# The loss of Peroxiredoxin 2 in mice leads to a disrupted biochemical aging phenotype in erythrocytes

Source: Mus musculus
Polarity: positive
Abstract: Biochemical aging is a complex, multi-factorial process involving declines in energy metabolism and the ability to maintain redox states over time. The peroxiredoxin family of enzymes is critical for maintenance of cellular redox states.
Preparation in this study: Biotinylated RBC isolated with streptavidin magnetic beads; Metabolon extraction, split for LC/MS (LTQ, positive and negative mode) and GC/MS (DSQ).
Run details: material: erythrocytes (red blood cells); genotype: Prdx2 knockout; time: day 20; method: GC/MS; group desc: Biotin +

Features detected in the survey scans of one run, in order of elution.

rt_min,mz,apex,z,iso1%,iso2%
17.49,329.3,5.8e4,-,-,-
17.50,356.1,6.7e4,-,-,-
17.50,67.1,6.0e4,-,-,-
17.50,95.6,1.3e5,-,-,-
17.51,325.1,1.3e5,-,-,-
17.51,429.9,7.2e4,-,-,-
17.51,81.1,5.8e4,-,-,-
17.52,431.2,9.0e4,1,33,-
17.52,313.0,6.9e4,-,-,-
17.52,253.1,5.8e4,-,-,-
17.52,324.3,7.3e4,-,-,-
17.52,401.1,6.9e4,-,-,-
17.52,103.1,5.9e4,-,-,-
17.53,205.1,1.3e5,-,-,-
17.53,339.6,9.8e4,-,-,-
17.53,268.1,6.0e4,-,-,-
17.53,119.0,8.2e4,-,-,-
17.54,203.1,8.0e4,-,-,-
17.54,55.1,6.9e4,-,-,-
17.55,269.1,7.1e4,-,-,-
17.55,179.1,6.3e4,-,-,-
17.55,131.1,8.3e4,-,-,-
17.55,96.9,6.7e4,-,-,-
17.55,163.0,6.1e4,-,-,-
17.56,191.5,1.2e5,-,-,-
17.57,192.1,1.5e5,-,-,-
17.57,266.6,1.1e5,-,-,-
17.57,249.1,1.3e5,-,-,-
17.57,210.6,5.9e4,-,-,-
17.58,145.2,7.0e4,-,-,-
17.58,431.3,6.0e4,-,-,-
17.58,59.1,1.2e5,-,-,-
17.58,132.3,6.4e4,-,-,-
17.58,177.1,9.9e4,-,-,-
17.59,219.0,5.9e4,-,-,-
17.59,328.2,6.0e4,-,-,-
17.60,133.1,2.1e5,-,-,-
17.60,355.1,1.7e5,-,-,-
17.60,96.0,2.7e5,-,-,-
17.60,248.6,6.1e4,-,-,-
17.60,118.0,5.9e4,-,-,-
17.61,266.3,8.6e4,-,-,-
17.61,220.4,6.0e4,-,-,-
17.61,135.2,1.1e5,-,-,-
17.62,326.1,9.5e4,-,-,-
17.62,222.2,8.5e4,-,-,-
17.62,279.6,7.3e4,-,-,-
17.62,117.0,6.1e4,-,-,-
17.62,203.3,6.3e4,-,-,-
17.63,55.1,7.2e4,-,-,-
17.63,131.1,7.6e4,-,-,-
17.64,222.1,5.8e4,-,-,-
17.64,280.2,2.0e5,-,-,-
17.64,251.0,6.7e4,-,-,-
17.64,118.7,6.0e4,-,-,-
17.65,146.0,1.0e5,-,-,-
17.65,190.4,8.5e4,-,-,-
17.65,134.1,6.0e4,-,-,-
17.65,132.5,1.2e5,-,-,-
17.65,194.1,6.3e4,-,-,-
17.66,279.2,7.9e4,-,-,-
17.66,295.0,6.6e4,-,-,-
17.66,428.7,6.5e4,-,-,-
17.66,253.0,7.2e4,-,-,-
17.67,95.3,1.2e5,-,-,-
17.67,204.6,9.0e4,-,-,-
17.67,132.0,7.2e4,-,-,-
17.67,284.2,7.1e4,-,-,-
17.67,75.5,6.7e4,-,-,-
17.67,400.6,5.9e4,-,-,-
17.67,121.2,6.0e4,-,-,-
17.68,280.6,2.2e5,-,-,-
17.68,205.1,1.5e5,-,-,-
17.68,343.1,1.4e5,-,-,-
17.68,356.2,8.4e4,-,-,-
17.68,134.9,7.7e4,-,-,-
17.68,295.2,7.1e4,-,-,-
17.68,340.1,8.0e4,-,-,-
17.68,203.9,7.5e4,-,-,-
17.69,118.8,6.7e4,-,-,-
17.69,87.2,6.1e4,-,-,-
17.70,146.0,6.9e4,-,-,-
17.70,78.1,6.2e4,-,-,-
17.70,71.1,6.6e4,-,-,-
17.71,203.2,6.6e4,-,-,-
17.71,103.1,5.9e4,-,-,-
17.71,146.4,1.2e5,-,-,-
17.71,326.4,7.0e4,-,-,-
17.71,222.2,6.8e4,-,-,-
17.72,119.0,8.3e4,-,-,-
17.72,179.2,6.7e4,-,-,-
17.72,415.1,1.2e5,-,-,-
17.72,96.6,9.7e4,-,-,-
17.72,132.4,9.4e4,-,-,-
17.72,401.2,6.0e4,-,-,-
17.73,149.1,1.1e5,-,-,-
17.73,354.7,7.2e4,-,-,-
17.73,202.1,7.2e4,-,-,-
17.73,95.5,1.2e5,-,-,-
17.73,77.1,7.4e4,-,-,-
17.73,135.1,8.9e4,-,-,-
17.74,431.2,7.0e4,-,-,-
17.74,190.3,6.8e4,-,-,-
17.75,431.0,8.2e4,1,27,-
17.75,91.0,6.5e4,-,-,-
17.75,280.0,7.6e4,-,-,-
17.75,134.1,7.1e4,-,-,-
17.76,130.9,7.4e4,-,-,-
17.76,179.2,7.4e4,-,-,-
17.76,356.1,8.5e4,-,-,-
17.76,357.1,6.6e4,-,-,-
17.77,97.0,9.4e4,-,-,-
17.78,133.1,2.3e5,-,-,-
17.78,239.2,5.9e4,-,-,-
17.78,203.0,6.1e4,-,-,-
17.78,220.3,6.0e4,-,-,-
17.80,205.2,1.5e5,-,-,-
17.80,59.1,7.6e4,-,-,-
17.80,220.8,1.3e5,-,-,-
17.80,266.5,8.6e4,-,-,-
17.80,251.1,7.8e4,-,-,-
17.81,190.5,1.4e5,-,-,-
17.81,197.1,6.8e4,-,-,-
17.81,163.0,6.6e4,-,-,-
17.82,265.3,1.3e5,-,-,-
17.82,132.4,1.1e5,-,-,-
17.82,279.3,7.3e4,-,-,-
17.82,204.2,6.8e4,-,-,-
17.83,327.3,7.9e4,-,-,-
17.83,327.9,6.3e4,-,-,-
17.83,340.2,1.2e5,-,-,-
17.83,134.8,8.3e4,-,-,-
17.84,146.6,1.9e5,-,-,-
17.84,177.0,1.1e5,-,-,-
17.84,326.0,8.9e4,-,-,-
17.85,210.1,9.4e4,1,16,-
17.85,72.3,2.0e5,-,-,-
17.85,194.1,9.4e4,-,-,-
17.86,431.2,6.5e4,-,-,-
17.86,400.3,6.1e4,-,-,-
17.86,401.1,7.4e4,-,-,-
17.87,339.9,6.5e4,-,-,-
17.88,430.1,1.2e5,-,-,-
17.88,72.0,8.2e4,-,-,-
17.88,324.4,7.1e4,-,-,-
17.88,163.0,7.4e4,-,-,-
17.88,205.7,1.6e5,-,-,-
17.89,145.8,6.4e4,-,-,-
17.89,146.6,1.6e5,-,-,-
17.90,132.3,8.6e4,-,-,-
17.90,265.5,7.3e4,-,-,-
17.90,115.1,6.3e4,-,-,-
17.90,97.2,5.8e4,-,-,-
17.90,117.2,8.3e4,-,-,-
17.90,279.2,7.0e4,-,-,-
17.91,96.7,1.2e5,-,-,-
17.91,431.3,6.5e4,-,-,-
17.92,219.2,6.1e4,-,-,-
17.92,205.3,1.5e5,-,-,-
17.92,119.0,8.0e4,-,-,-
17.92,132.8,1.6e5,-,-,-
17.92,357.2,7.3e4,1,27,-
17.94,415.1,9.0e4,-,-,-
17.94,78.1,8.1e4,-,-,-
17.94,191.9,7.7e4,-,-,-
17.94,344.2,6.0e4,-,-,-
17.94,145.1,5.8e4,-,-,-
17.94,253.1,8.2e4,-,-,-
17.95,192.2,1.6e5,-,-,-
17.95,165.0,6.7e4,-,-,-
17.95,279.2,6.6e4,-,-,-
17.96,131.3,7.9e4,-,-,-
17.96,190.6,1.7e5,-,-,-
17.97,97.1,6.1e4,-,-,-
17.97,190.0,7.3e4,-,-,-
17.97,339.1,6.1e4,-,-,-
17.98,145.9,8.2e4,-,-,-
17.98,219.3,7.3e4,-,-,-
18.00,428.7,6.4e4,-,-,-
18.01,354.6,1.0e5,-,-,-
